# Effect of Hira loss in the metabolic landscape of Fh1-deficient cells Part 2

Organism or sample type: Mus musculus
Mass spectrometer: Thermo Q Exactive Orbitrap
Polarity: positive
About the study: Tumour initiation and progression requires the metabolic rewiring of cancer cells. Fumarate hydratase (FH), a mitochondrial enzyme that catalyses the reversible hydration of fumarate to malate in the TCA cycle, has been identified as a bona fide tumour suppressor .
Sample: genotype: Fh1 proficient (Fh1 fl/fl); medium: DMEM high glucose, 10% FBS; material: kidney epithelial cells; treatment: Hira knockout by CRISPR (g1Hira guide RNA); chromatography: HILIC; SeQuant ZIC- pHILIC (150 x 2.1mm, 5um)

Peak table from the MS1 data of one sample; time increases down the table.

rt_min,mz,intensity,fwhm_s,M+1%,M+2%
11.59,298.096,4.9e5,21,-,-
11.59,531.136,4.6e5,14,-,-
11.59,113.107,4.4e5,16,-,-
11.59,192.032,4.1e5,9,-,-
11.59,831.030,3.2e5,6,-,-
11.59,830.946,2.5e5,15,-,-
11.59,212.129,1.9e5,10,-,-
11.59,354.123,1.3e5,6,-,-
11.59,125.107,1.3e5,21,-,-
11.61,88.076,6.9e5,16,-,-
11.61,271.103,5.4e5,11,-,-
11.61,282.118,2.5e5,10,-,-
11.61,416.169,2.4e5,6,-,-
11.61,410.130,2.4e5,8,-,-
11.61,195.123,2.3e5,53,-,-
11.61,227.064,2.2e5,9,-,-
11.61,112.051,1.2e5,13,-,-
11.61,215.102,1.2e5,10,-,-
11.63,378.069,5.7e5,10,-,-
11.63,831.196,5.6e5,9,-,-
11.63,489.114,5.0e5,9,-,-
11.63,212.125,2.6e5,19,-,-
11.63,246.108,1.8e5,8,-,-
11.63,430.071,1.4e5,14,-,-
11.63,356.087,1.3e5,6,-,-
11.63,216.985,1.2e5,6,-,-
11.63,202.180,1.1e5,11,-,-
11.65,173.021,1.0e6,9,-,-
11.65,414.163,3.2e5,10,-,-
11.65,212.061,2.9e5,24,-,-
11.65,196.080,2.3e5,45,-,-
11.65,401.195,2.0e5,15,-,-
11.65,186.123,1.7e5,11,-,-
11.65,355.011,1.6e5,6,-,-
11.65,351.041,1.5e5,8,-,-
11.65,112.087,1.5e5,31,-,-
11.65,406.090,1.3e5,7,-,-
11.65,299.163,1.3e5,8,-,-
11.65,109.076,1.2e5,11,-,-
11.65,349.074,1.1e5,12,-,-
